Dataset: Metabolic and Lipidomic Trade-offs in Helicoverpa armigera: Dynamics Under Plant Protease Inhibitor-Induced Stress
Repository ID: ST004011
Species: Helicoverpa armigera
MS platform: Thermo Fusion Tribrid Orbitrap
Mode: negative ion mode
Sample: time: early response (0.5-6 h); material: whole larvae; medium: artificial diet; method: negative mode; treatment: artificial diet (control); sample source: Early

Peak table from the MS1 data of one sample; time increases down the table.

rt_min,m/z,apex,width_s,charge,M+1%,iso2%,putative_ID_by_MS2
1.89,355.260,2.4e6,14,1,21,2,C19H35N2O4-
1.92,610.237,2.4e5,28,1,27,-,
1.92,504.273,1.4e5,14,1,27,-,C24H43NO8P-
1.95,367.260,4.4e5,12,1,21,3,
1.95,518.289,2.2e5,14,1,27,-,C25H45NO8P-
1.95,678.225,1.0e5,23,1,26,9,
1.98,405.241,1.3e5,18,1,24,36,
2.01,538.315,1.2e6,14,1,27,5,
2.01,450.263,4.9e5,16,1,22,3,LPE 16:1; C21H42NO7P [M-H]-
2.01,293.180,3.2e5,16,1,14,-,
2.01,606.304,1.4e5,14,1,29,-,
2.04,295.228,4.4e6,14,1,20,2,C18H31O3-
2.04,363.215,2.2e5,12,1,20,-,C19H32NaO5-
2.04,559.312,1.1e5,12,1,32,6,
2.07,571.289,9.1e5,14,1,27,6,LPI 16:0; C25H49O12P [M-H]-
2.10,452.278,6.1e5,12,1,23,3,C21H43NO7P-
2.10,293.212,5.9e5,14,1,19,5,
2.13,325.184,1.9e6,12,1,20,5,
2.13,433.236,7.9e5,11,1,24,4,C21H38O7P-
2.13,381.276,7.5e5,11,1,23,3,
2.13,496.268,3.2e5,11,1,26,3,C22H43NO9P-
2.13,393.172,9.9e4,11,1,23,-,C19H30NaO5S-
2.16,608.321,1.0e5,12,1,34,-,C28H51NO11P-
2.19,700.306,2.3e5,5,1,31,-,
2.19,447.252,1.4e5,16,1,21,-,
2.25,564.301,2.1e5,16,-,-,-,
2.28,1083.665,2.7e6,9,1,61,21,
2.28,564.323,1.2e6,12,-,-,-,
2.28,632.319,8.3e5,41,1,31,7,C28H52NNaO11P-
2.28,504.310,5.9e5,12,1,29,3,C25H47NO7P-
2.28,476.301,3.5e5,16,1,11,-,
2.28,554.304,2.8e5,16,1,28,29,
2.28,474.267,1.8e5,5,-,-,-,
2.28,564.367,1.6e5,11,1,16,-,
2.28,526.315,1.5e5,18,1,27,-,
2.28,1151.653,1.2e5,14,1,52,18,
2.28,565.357,1.1e5,12,-,-,-,
2.28,477.300,9.9e4,12,-,-,-,
2.28,1116.639,9.1e4,11,1,60,27,
2.31,564.333,7.9e7,12,1,29,6,C26H50NO7P [M+HCOO]-
